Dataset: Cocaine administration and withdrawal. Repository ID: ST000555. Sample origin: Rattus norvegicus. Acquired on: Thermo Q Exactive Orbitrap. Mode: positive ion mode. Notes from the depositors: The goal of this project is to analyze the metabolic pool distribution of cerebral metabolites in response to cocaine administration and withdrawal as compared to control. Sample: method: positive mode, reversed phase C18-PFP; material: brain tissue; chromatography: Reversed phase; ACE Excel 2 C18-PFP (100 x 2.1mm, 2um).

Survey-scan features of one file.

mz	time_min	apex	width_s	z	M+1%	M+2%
934.1	3.33	4.0e4	3	-	-	-
265.2	3.34	3.5e4	3	-	-	-
895.0	3.34	3.2e4	6	-	-	-
925.3	3.35	6.7e4	3	-	-	-
924.4	3.35	5.8e4	2	-	-	-
707.3	3.35	4.8e4	3	-	-	-
317.3	3.35	4.1e4	3	-	-	-
813.8	3.35	3.6e4	7	1	57	-
343.2	3.35	3.6e4	3	-	-	-
594.3	3.35	3.5e4	2	-	-	-
702.5	3.35	3.5e4	5	-	-	-
846.6	3.35	3.2e4	6	-	-	-
788.8	3.36	1.0e5	3	-	-	-
175.0	3.36	4.2e4	11	-	-	-
676.3	3.36	3.3e4	5	-	-	-
788.5	3.36	7.3e4	5	-	-	-
645.2	3.36	5.0e4	2	-	-	-
858.6	3.36	3.7e4	2	-	-	-
841.1	3.36	3.3e4	2	-	-	-
802.5	3.37	1.3e5	3	1	62	-
896.1	3.37	6.9e4	3	1	55	-
839.5	3.37	5.4e4	3	-	-	-
877.7	3.37	5.3e4	3	-	-	-
315.5	3.37	4.0e4	2	-	-	-
894.0	3.37	3.6e4	5	-	-	-
837.6	3.38	1.2e5	3	1	30	-
859.8	3.38	6.4e4	3	-	-	-
874.5	3.38	4.4e4	4	-	-	-
756.7	3.38	8.8e4	3	-	-	-
184.1	3.38	8.2e4	3	-	-	-
656.3	3.38	4.0e4	5	-	-	-
292.3	3.38	3.5e4	2	-	-	-
244.2	3.39	6.2e4	2	-	-	-
790.9	3.39	4.5e4	3	-	-	-
628.4	3.39	4.0e4	3	-	-	-
656.0	3.39	3.6e4	4	-	-	-
584.2	3.40	3.2e4	3	-	-	-
264.1	3.41	1.0e5	3	1	24	-
377.2	3.41	6.0e4	2	-	-	-
355.2	3.41	3.5e4	2	-	-	-
882.2	3.41	7.6e4	3	-	-	-
372.3	3.41	7.1e4	2	-	-	-
929.3	3.41	4.3e4	2	-	-	-
739.8	3.41	4.1e4	6	-	-	-
176.1	3.41	3.8e4	13	-	-	-
945.1	3.41	3.1e4	7	1	67	-
208.1	3.43	5.7e4	3	-	-	-
931.6	3.43	4.6e4	3	-	-	-
923.3	3.43	4.3e4	3	-	-	-
258.2	3.43	4.1e4	3	-	-	-
928.6	3.43	3.5e4	2	-	-	-
99.1	3.43	3.0e4	13	-	-	-
700.7	3.44	4.5e4	3	-	-	-
968.4	3.44	3.6e4	5	-	-	-
930.5	3.44	3.1e4	4	-	-	-
870.6	3.44	1.4e5	1	-	-	-
876.7	3.44	5.1e4	3	-	-	-
911.7	3.44	3.8e4	4	-	-	-
326.8	3.45	5.8e4	2	-	-	-
779.1	3.45	3.9e4	4	-	-	-
887.1	3.45	3.4e4	4	-	-	-
166.2	3.45	1.1e5	3	-	-	-
352.2	3.45	6.0e4	2	-	-	-
974.3	3.45	4.1e4	3	-	-	-
984.4	3.45	3.9e4	4	-	-	-
298.0	3.45	3.9e4	5	-	-	-
747.1	3.45	3.3e4	4	-	-	-
449.8	3.46	9.0e4	3	-	-	-
446.9	3.46	7.8e4	4	-	-	-
731.6	3.46	6.8e4	3	-	-	-
658.4	3.46	6.2e4	2	-	-	-
657.5	3.46	5.6e4	3	-	-	-
744.4	3.46	5.3e4	5	-	-	-
637.3	3.46	4.9e4	2	-	-	-
310.2	3.46	4.8e4	2	-	-	-
314.2	3.46	4.5e4	4	-	-	-
424.3	3.46	4.0e4	3	-	-	-
808.0	3.46	3.9e4	2	-	-	-
802.7	3.46	3.5e4	2	-	-	-
730.5	3.46	3.4e4	7	-	-	-
609.0	3.46	3.4e4	3	-	-	-
611.9	3.46	3.2e4	3	-	-	-
448.0	3.47	1.1e5	3	-	-	-
579.1	3.47	9.4e4	2	-	-	-
359.3	3.47	9.3e4	3	-	-	-
270.1	3.47	7.8e4	2	-	-	-
330.6	3.47	7.2e4	2	-	-	-
312.0	3.47	7.1e4	2	-	-	-
241.1	3.47	6.4e4	2	-	-	-
565.9	3.47	5.9e4	3	-	-	-
580.1	3.47	5.8e4	2	-	-	-
425.2	3.47	5.7e4	3	-	-	-
741.4	3.47	5.2e4	3	-	-	-
316.1	3.47	5.2e4	2	-	-	-
776.7	3.47	5.1e4	2	-	-	-
742.1	3.47	5.0e4	2	-	-	-
450.7	3.47	4.6e4	2	-	-	-
683.6	3.47	4.5e4	4	1	30	-
333.0	3.47	4.2e4	2	-	-	-
689.4	3.47	4.2e4	2	1	34	-
313.1	3.47	4.1e4	4	-	-	-
299.0	3.47	4.0e4	3	-	-	-
647.3	3.47	3.9e4	4	1	67	-
613.3	3.47	3.8e4	3	-	-	-
763.4	3.47	3.4e4	5	-	-	-
764.6	3.47	3.4e4	4	-	-	-
271.1	3.47	3.3e4	4	-	-	-
830.8	3.47	3.2e4	2	-	-	-
269.1	3.47	3.2e4	4	-	-	-
296.0	3.47	3.1e4	4	-	-	-
233.5	3.47	3.1e4	4	-	-	-
833.0	3.47	3.0e4	2	-	-	-
282.3	3.47	3.0e4	5	-	-	-
136.2	3.47	1.4e5	2	1	18	-
376.4	3.47	1.2e5	2	-	-	-
315.0	3.47	1.1e5	2	-	-	-
604.8	3.47	1.0e5	2	-	-	-
603.9	3.47	8.5e4	3	-	-	-
605.8	3.47	8.4e4	2	-	-	-
133.2	3.47	8.3e4	3	-	-	-
423.3	3.47	7.9e4	2	-	-	-
415.3	3.47	6.8e4	2	-	-	-
606.8	3.47	5.6e4	3	-	-	-
436.9	3.47	5.3e4	2	1	42	-
592.6	3.47	5.3e4	2	-	-	-
563.9	3.47	5.3e4	2	1	40	-
581.2	3.47	4.9e4	2	-	-	-
601.8	3.47	4.7e4	2	-	-	-
881.9	3.47	4.7e4	2	1	55	-
776.0	3.47	4.5e4	4	-	-	-
758.7	3.47	4.3e4	2	-	-	-
763.9	3.47	4.1e4	5	-	-	-
796.5	3.47	4.0e4	2	-	-	-
746.5	3.47	3.8e4	5	-	-	-
240.2	3.47	3.8e4	2	-	-	-
426.2	3.47	3.5e4	3	-	-	-
787.9	3.47	3.4e4	3	-	-	-
774.6	3.47	3.4e4	1	-	-	-
331.9	3.47	3.2e4	2	-	-	-
966.4	3.47	3.2e4	4	-	-	-
616.0	3.47	3.1e4	2	-	-	-
256.1	3.47	3.0e4	3	-	-	-
993.4	3.47	3.0e4	5	-	-	-
202.1	3.48	9.4e4	2	-	-	-
445.9	3.48	8.4e4	3	-	-	-
255.1	3.48	7.7e4	2	-	-	-
382.1	3.48	7.5e4	2	-	-	-
250.1	3.48	7.4e4	2	-	-	-
767.6	3.48	6.0e4	2	-	-	-
709.1	3.48	6.0e4	3	-	-	-
632.8	3.48	5.8e4	2	-	-	-
427.2	3.48	4.0e4	3	-	-	-
468.4	3.48	3.9e4	2	-	-	-
769.9	3.48	3.7e4	1	-	-	-
353.2	3.48	3.4e4	2	-	-	-
611.4	3.48	3.4e4	4	-	-	-
610.3	3.48	3.3e4	2	-	-	-
948.8	3.48	3.2e4	3	-	-	-
708.4	3.49	8.5e4	4	-	-	-
215.1	3.49	4.2e4	4	-	-	-
297.1	3.49	4.1e4	3	-	-	-
890.4	3.49	3.6e4	1	-	-	-
784.7	3.49	3.1e4	3	-	-	-
896.2	3.50	6.8e4	6	-	-	-
289.2	3.50	6.1e4	3	-	-	-
770.6	3.50	3.3e4	3	1	57	-
925.2	3.50	3.2e4	2	-	-	-
394.1	3.50	3.1e4	2	-	-	-
785.4	3.50	3.1e4	2	1	46	-
588.6	3.50	8.0e4	2	-	-	-
140.3	3.50	3.1e4	3	-	-	-
260.1	3.51	7.5e4	2	-	-	-
214.0	3.51	6.0e4	3	-	-	-
350.2	3.51	4.4e4	3	-	-	-
218.1	3.52	7.3e4	7	-	-	-
851.1	3.52	4.1e4	5	-	-	-
117.2	3.52	4.0e4	4	-	-	-
227.2	3.52	3.4e4	13	-	-	-
348.8	3.52	7.6e4	2	-	-	-
849.6	3.52	5.4e4	3	-	-	-
340.4	3.52	5.3e4	2	-	-	-
851.8	3.52	4.7e4	3	-	-	-
991.2	3.52	3.9e4	3	-	-	-
859.7	3.52	3.9e4	6	-	-	-
859.1	3.52	3.2e4	3	-	-	-
696.3	3.53	1.0e5	2	1	47	26
630.9	3.53	5.2e4	2	-	-	-
95.4	3.53	4.2e4	5	-	-	-
962.8	3.53	3.7e4	3	-	-	-
329.5	3.54	4.6e4	8	-	-	-
963.4	3.54	3.9e4	3	-	-	-
360.1	3.54	3.0e4	4	-	-	-
390.3	3.54	1.0e5	2	1	34	-
195.2	3.54	7.3e4	5	-	-	-
970.7	3.54	5.0e4	3	1	62	-
399.2	3.54	3.1e4	3	-	-	-
208.1	3.55	4.6e4	3	-	-	-
416.3	3.55	4.4e4	2	-	-	-
261.2	3.55	3.1e4	3	-	-	-
814.4	3.56	3.1e4	3	-	-	-
